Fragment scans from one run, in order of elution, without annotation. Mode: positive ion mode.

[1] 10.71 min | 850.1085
above 33% of base peak: 510.559, 511.565
8-33%: 294.943, 441.293, 226.951, 158.965, 362.924, 306.898, 434.986, 89.058, 200.956, 492.546, 327.028, 428.289, 846.508, 514.558, 779.531
below 8%: 333.963, 712.479, 602.442, 382.909, 437.322, 628.434, 848.565, 254.277, 360.887, 372.972, 401.184, 436.303, 444.864, 727.568, 388.846, 493.551, 601.446, 431.189, 434.870

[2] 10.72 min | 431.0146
above 33% of base peak: 226.951
8-33%: 429.317, 429.287, 158.961
below 8%: 212.139, 141.131, 429.174, 184.881, 216.924, 261.148, 133.082, 226.883, 294.937, 45.064, 227.957, 359.211, 428.225, 133.087, 311.289, 389.173, 415.253, 403.116, 428.282

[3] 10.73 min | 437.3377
above 33% of base peak: 435.226, 185.889, 315.164, 367.170, 270.314, 435.194, 267.140, 299.107, 368.013, 434.251, 226.949, 184.901, 371.162, 419.177, 400.428, 434.288, 252.875, 320.866

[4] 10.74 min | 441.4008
above 33% of base peak: 371.163, 315.157, 230.110, 439.279, 439.333, 240.904, 232.987, 169.129, 432.952, 239.950, 322.186, 399.211, 407.274, 219.877, 238.910, 380.873, 301.062, 323.022, 438.518, 277.072, 369.114, 438.238, 438.787, 243.120, 289.120, 441.404, 335.882, 226.952, 388.969
8-33%: 158.959, 276.089, 371.990, 292.132, 426.201, 317.081

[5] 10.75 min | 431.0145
above 33% of base peak: 226.951
8-33%: 429.319, 158.964, 141.117, 259.081
below 8%: 228.959, 429.277, 227.963, 231.116, 429.162, 336.316, 296.868, 184.889, 187.003, 228.020, 311.297, 229.007, 415.252, 428.715, 429.236

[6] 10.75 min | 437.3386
above 33% of base peak: 184.890, 435.207, 320.864, 321.871, 195.146, 301.186, 372.182, 122.092, 435.299, 216.928, 182.895, 129.992

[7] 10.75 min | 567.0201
above 33% of base peak: 226.950, 362.926, 430.913
8-33%: 294.938, 158.964, 565.343, 525.307, 228.957, 90.983, 158.989, 275.861, 518.336, 565.491, 173.077, 198.095, 265.984, 485.790, 563.610
below 8%: 259.174, 270.982, 337.284, 430.653, 564.357, 430.975, 227.954, 433.022, 282.313, 310.340, 395.202, 497.259, 498.891, 527.408, 265.959, 520.558, 267.036, 495.216

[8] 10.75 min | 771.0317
above 33% of base peak: 226.952, 362.923, 634.877, 430.916
8-33%: 498.897, 767.545, 702.858, 566.885, 294.939, 442.301, 265.963, 295.102, 256.159, 768.500, 218.910, 342.110, 767.494, 636.894, 638.109, 228.968, 267.957, 331.216, 431.901, 463.908, 636.733, 158.964, 431.004, 606.940, 725.113, 227.957, 469.913, 288.920, 352.885, 354.895, 414.335, 500.908

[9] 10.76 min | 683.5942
above 33% of base peak: 619.846, 601.277, 227.950, 174.935, 680.364, 272.914, 447.901, 262.175, 173.056, 297.286, 338.308, 430.108, 291.880, 336.926, 401.943, 431.244, 158.969, 482.288, 611.335, 184.062, 510.205, 619.440, 388.840, 230.926, 269.141, 430.909, 613.344, 460.661, 639.437, 331.162, 347.894, 515.894, 524.825, 565.671, 614.329, 226.951

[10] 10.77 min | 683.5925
above 33% of base peak: 226.953, 613.341, 230.933, 269.213, 261.129, 381.367, 383.145, 435.237, 309.136, 469.950, 456.842, 352.837, 264.915, 551.971, 601.298, 548.317, 200.974, 549.175, 312.310, 265.971, 270.969, 271.081, 401.931, 587.150, 637.393, 268.170, 285.105, 308.972, 129.988, 263.191, 283.260, 301.176, 363.205, 369.057, 165.017, 359.012

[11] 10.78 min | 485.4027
above 33% of base peak: 441.298, 442.300
8-33%: 482.272, 443.300, 482.539, 483.371, 127.146, 319.137, 349.195, 343.227, 347.175, 129.988, 291.229, 179.009, 263.905, 395.231, 466.373, 417.022, 483.541, 297.212, 483.245
below 8%: 315.149, 173.077, 345.109, 371.163, 445.131, 463.425, 482.813, 465.514

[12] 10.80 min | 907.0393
above 33% of base peak: 226.951
8-33%: 158.964, 430.914, 634.893, 362.923, 770.848, 498.903, 566.874, 702.870, 494.554, 401.951, 575.128, 189.087, 294.949, 744.850, 520.354, 388.861, 592.809, 336.835, 510.551, 652.851, 209.041
below 8%: 312.299, 762.363, 265.963, 320.863, 836.428, 838.845, 448.824, 424.494, 522.603, 636.869, 256.958, 469.919, 769.088, 839.019

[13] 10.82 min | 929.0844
above 33% of base peak: 510.559, 511.562
8-33%: 512.562
below 8%: 441.294, 226.950

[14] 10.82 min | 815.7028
above 33% of base peak: 226.951, 362.929, 395.248, 566.903, 337.177, 499.852, 165.016, 345.910, 270.987, 399.213, 498.905, 607.934, 337.133, 541.260, 608.891, 637.314, 737.341
8-33%: 266.028, 240.921, 242.930, 264.939, 344.823, 430.907, 388.848, 685.452, 158.961, 360.883, 441.302, 469.923, 516.981, 678.894, 226.756, 524.819, 715.866, 301.220, 396.923

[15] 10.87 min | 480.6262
above 33% of base peak: 441.300
8-33%: 442.302
below 8%: 222.930, 209.042, 441.402, 346.760, 239.119, 200.204, 284.288, 346.034, 265.962, 440.283, 341.408, 425.266, 228.238, 436.271, 276.159, 177.111, 478.338, 221.192, 256.266, 315.146, 477.529, 154.160, 389.158, 443.297

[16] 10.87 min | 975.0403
above 33% of base peak: 226.952, 362.927
8-33%: 158.964, 566.881, 430.915, 265.963, 228.956, 702.871, 441.330, 495.872, 489.917, 497.828, 940.817, 337.928, 617.017, 867.798, 456.844, 907.838, 171.008, 846.929, 309.304, 406.910, 404.908, 533.955, 496.896, 619.862, 803.820, 904.575, 298.183, 430.497, 465.230, 699.812, 709.422, 797.772
below 8%: 327.106, 673.898

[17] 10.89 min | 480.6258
above 33% of base peak: 441.297
8-33%: 442.300, 443.308, 107.948
below 8%: 326.345, 129.122, 448.278, 441.380, 226.950, 415.984, 444.738, 297.148, 227.158, 301.161, 206.914, 439.675, 186.084, 284.284, 294.179, 304.971, 465.515, 256.266, 312.326, 478.229

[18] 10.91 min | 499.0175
above 33% of base peak: 226.952
8-33%: 362.926, 158.964, 175.014, 294.937, 292.967, 497.245, 455.310, 227.950, 320.863, 496.559, 433.222, 463.280, 229.958, 434.296
below 8%: 90.975, 329.154, 458.940, 265.973, 360.957, 497.320, 353.229, 496.337, 255.223, 112.046, 139.032, 463.764, 221.072, 225.783, 496.407, 310.026, 388.849, 246.997, 476.969, 485.322

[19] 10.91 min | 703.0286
above 33% of base peak: 226.949, 430.913, 566.882, 158.963
8-33%: 362.925, 498.901, 634.890, 243.150, 701.387, 510.575, 567.882, 430.850, 285.056, 294.938, 441.293, 699.408, 605.898, 432.918, 433.016, 195.095, 399.201, 699.983, 130.019, 361.854, 404.906, 431.915, 90.975, 363.931, 296.856, 345.170, 489.346, 700.449, 107.965, 375.211, 138.172, 359.870

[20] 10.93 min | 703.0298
above 33% of base peak: 430.914, 226.951, 362.924
8-33%: 701.388, 158.963, 566.897, 498.900, 320.872, 431.922, 566.942, 401.933, 432.920, 430.980, 635.903, 639.406, 238.995, 251.221, 469.965, 563.840, 636.887, 294.868, 333.941, 503.877
below 8%: 226.873, 256.959, 265.958, 299.024, 271.081, 284.295, 510.571, 574.859, 579.276, 700.595, 352.798, 363.914, 688.404

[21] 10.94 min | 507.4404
above 33% of base peak: 282.317, 492.551, 254.286, 286.309
8-33%: 441.300, 493.553, 283.321, 504.504, 461.369, 442.306, 258.281, 396.836, 504.350, 482.335, 215.079, 369.235, 315.146, 239.146, 287.313, 505.816, 111.038, 412.187, 241.268, 329.382, 226.949, 437.242, 285.292, 298.983, 301.977, 224.232, 320.869, 324.350, 382.209, 463.809, 242.276, 504.972

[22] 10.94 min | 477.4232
above 33% of base peak: 459.284, 475.289, 441.290, 474.319, 275.157, 308.897, 205.004, 256.264, 270.971, 475.089, 433.336, 205.081, 335.404, 228.235, 130.126, 435.318, 442.773, 174.935, 375.193, 268.941, 474.011, 304.968, 419.213, 440.143, 145.139, 226.957, 257.268, 364.893, 430.945
8-33%: 243.939, 256.292, 475.327

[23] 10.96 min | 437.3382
above 33% of base peak: 320.857, 435.289, 402.260, 369.006, 199.003, 435.214, 113.060, 163.000, 252.878, 350.843, 434.750, 231.095, 326.899, 368.226, 371.165, 435.343, 227.197, 351.372, 260.865, 184.884, 388.849
8-33%: 434.288

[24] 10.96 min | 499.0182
above 33% of base peak: 226.950, 158.965
8-33%: 362.929, 455.311, 456.308, 184.888, 496.560, 497.240, 227.955, 315.941, 497.276, 457.274, 294.937, 430.904, 175.016, 160.964, 295.980, 456.183, 497.333, 82.002
below 8%: 231.095, 298.096, 319.132, 333.117, 493.348, 297.893, 454.866, 496.260, 497.404, 320.863, 365.079, 399.250, 252.876, 295.949, 496.349, 465.262

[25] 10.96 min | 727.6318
above 33% of base peak: 158.968, 226.946, 252.880, 725.519, 685.433, 265.955, 422.888, 320.862, 314.143, 592.995, 431.350, 503.306, 250.922, 488.876, 522.827, 467.406, 583.882, 661.110, 401.934, 526.842, 724.507, 445.007, 550.773, 240.122, 383.198, 315.170, 324.995, 345.178, 456.842, 559.243, 308.264, 469.926, 509.287, 362.923, 430.380, 542.905

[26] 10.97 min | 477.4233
above 33% of base peak: 256.263, 441.300, 371.157, 474.351, 228.232, 475.815, 342.875, 475.785, 460.276, 215.067, 250.109, 354.688, 206.874, 474.830, 304.148, 184.886, 270.981, 474.302, 100.074, 275.117, 133.086
8-33%: 136.108, 292.877, 433.318, 93.071, 284.289, 475.320, 224.906, 412.203, 475.279, 474.114, 459.279

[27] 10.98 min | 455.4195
above 33% of base peak: 184.887, 413.261, 453.297, 175.016, 453.253, 385.233, 141.050, 249.936, 385.188, 453.206, 317.166, 415.311, 66.098, 289.103, 315.153, 320.862, 394.225

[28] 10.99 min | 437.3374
above 33% of base peak: 184.887, 371.157, 150.034, 435.260, 388.839, 422.434, 252.869, 300.963, 315.163, 321.143, 213.169, 215.257, 435.217, 406.218, 431.303, 434.381, 351.163, 214.254, 435.340, 148.920, 320.862, 435.293

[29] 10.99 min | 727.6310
above 33% of base peak: 320.862, 685.431, 226.954, 252.878, 158.960, 311.255, 724.721, 388.854, 430.929, 686.432, 156.991, 723.580, 307.150, 245.851, 715.766, 257.106, 291.944, 527.009, 655.877, 528.875, 456.918, 658.800, 547.853, 456.319, 723.521, 248.212, 97.015, 657.370, 256.073, 287.143, 311.209, 592.805, 298.914, 659.408, 175.119, 294.947

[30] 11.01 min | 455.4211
above 33% of base peak: 419.763, 226.949, 419.258, 453.391, 211.103, 284.805, 338.970, 365.749, 415.279, 389.118, 452.256, 388.859, 389.267, 108.910, 289.087, 449.383, 413.267

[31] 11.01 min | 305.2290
above 33% of base peak: 303.105, 299.193, 196.979, 303.070, 158.964, 82.101, 126.952, 227.119, 276.138, 92.055

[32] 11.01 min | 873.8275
above 33% of base peak: 455.316, 441.300, 226.952
8-33%: 442.302, 362.928, 566.887, 702.871, 265.970, 453.281, 498.981, 158.960, 456.319, 430.915, 443.306, 737.866, 239.958, 635.011, 457.324, 315.159, 505.326, 831.008, 363.944, 809.558, 184.883, 844.588, 132.983, 267.976, 299.141, 448.325, 277.167, 364.890, 375.941, 390.957, 325.096, 402.988, 453.308

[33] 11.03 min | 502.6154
above 33% of base peak: 388.854, 228.963, 437.229, 500.518, 459.218, 226.949, 252.878, 157.128, 167.100, 500.386, 194.216, 433.771, 232.995, 185.888, 210.118, 463.362, 254.880, 184.888, 441.300, 302.218, 364.931, 262.106, 436.938, 469.326, 339.289, 500.309, 458.949, 301.220, 129.093, 135.005, 354.249, 188.100
8-33%: 261.205, 433.236, 485.341

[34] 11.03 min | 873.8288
above 33% of base peak: 441.296, 455.312, 226.953
8-33%: 442.298, 456.321, 158.965, 444.310, 438.508, 294.944, 265.961, 566.894, 469.925, 732.879, 741.869, 702.845, 317.921, 486.933, 129.985, 443.286, 507.268, 327.118, 441.183, 475.290, 498.899, 556.193, 869.693, 391.353, 389.855, 578.773, 222.887, 227.952, 329.234, 419.318, 568.878, 537.913, 620.637

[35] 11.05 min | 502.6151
above 33% of base peak: 226.951, 500.529, 437.241, 184.886, 228.955, 388.857, 433.746, 438.232, 175.014, 333.113, 353.234, 155.086, 322.871
8-33%: 289.203, 209.153, 463.307, 321.867, 369.820, 195.059, 464.297, 363.920, 495.852, 156.995, 176.021, 227.957, 185.887, 210.118, 265.966, 399.261, 485.368, 500.276, 302.841, 485.319, 437.155

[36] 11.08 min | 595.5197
above 33% of base peak: 525.291, 362.920, 550.599, 226.949, 338.193, 214.117, 240.853, 284.301, 463.281, 173.071, 296.325, 158.961, 268.298, 591.420, 282.332, 366.902, 292.233, 566.360
8-33%: 442.901, 443.924, 456.331, 557.009, 414.775, 325.012, 340.356, 343.007, 390.849, 527.287, 405.171, 530.862, 592.648, 447.217, 513.241, 553.441, 324.930, 388.850

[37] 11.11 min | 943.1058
above 33% of base peak: 510.559
8-33%: 226.950, 511.563, 430.914, 265.964, 512.557
below 8%: 522.589, 362.923, 809.858, 325.081, 442.918, 205.078, 456.330, 220.074, 851.824, 179.024, 513.577, 363.929, 397.240, 566.891, 828.776, 311.756, 808.866, 368.978, 413.795, 631.839, 271.980, 469.910, 787.778, 877.827

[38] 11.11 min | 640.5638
above 33% of base peak: 569.304, 283.263, 197.980, 232.992, 272.171, 441.312, 505.861, 606.883, 213.107, 526.817, 213.070, 362.920, 602.597, 606.374, 282.281, 364.881, 127.032, 259.119, 573.252, 628.223, 226.956, 437.152, 456.343, 570.301, 265.959, 373.717, 369.957, 199.087, 216.897, 296.935, 305.072, 311.293, 391.203, 497.359, 312.294, 440.957

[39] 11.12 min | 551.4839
above 33% of base peak: 492.548, 481.258, 493.552
8-33%: 325.062, 284.811, 254.287, 494.555, 240.271, 135.121, 508.554, 305.165, 282.317, 342.370, 385.365, 133.981, 405.375, 122.095, 155.069, 200.954, 106.952, 207.206, 244.925, 271.075, 158.966, 287.149, 425.209, 352.902, 210.063, 477.299, 482.271, 303.139, 442.520, 202.080, 282.248, 519.328, 548.541

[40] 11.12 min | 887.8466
above 33% of base peak: 455.313
8-33%: 226.951, 456.316, 430.908, 362.935
below 8%: 610.270, 457.322, 226.981, 158.961, 156.144, 266.966, 391.916, 468.783, 129.989, 347.788, 364.919, 766.930, 189.007, 363.924, 819.322, 315.161, 457.282, 465.218, 515.876, 748.936, 884.849, 294.929, 354.901, 381.096, 458.270, 819.977, 132.987, 201.949, 243.951, 458.322, 534.921

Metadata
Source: Cyanobacteria
Acquired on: maXis
Preparation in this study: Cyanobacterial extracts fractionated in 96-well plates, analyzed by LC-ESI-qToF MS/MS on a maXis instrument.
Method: LC-ESI-qToF MS/MS, maXis
Study: Cyanobacteria
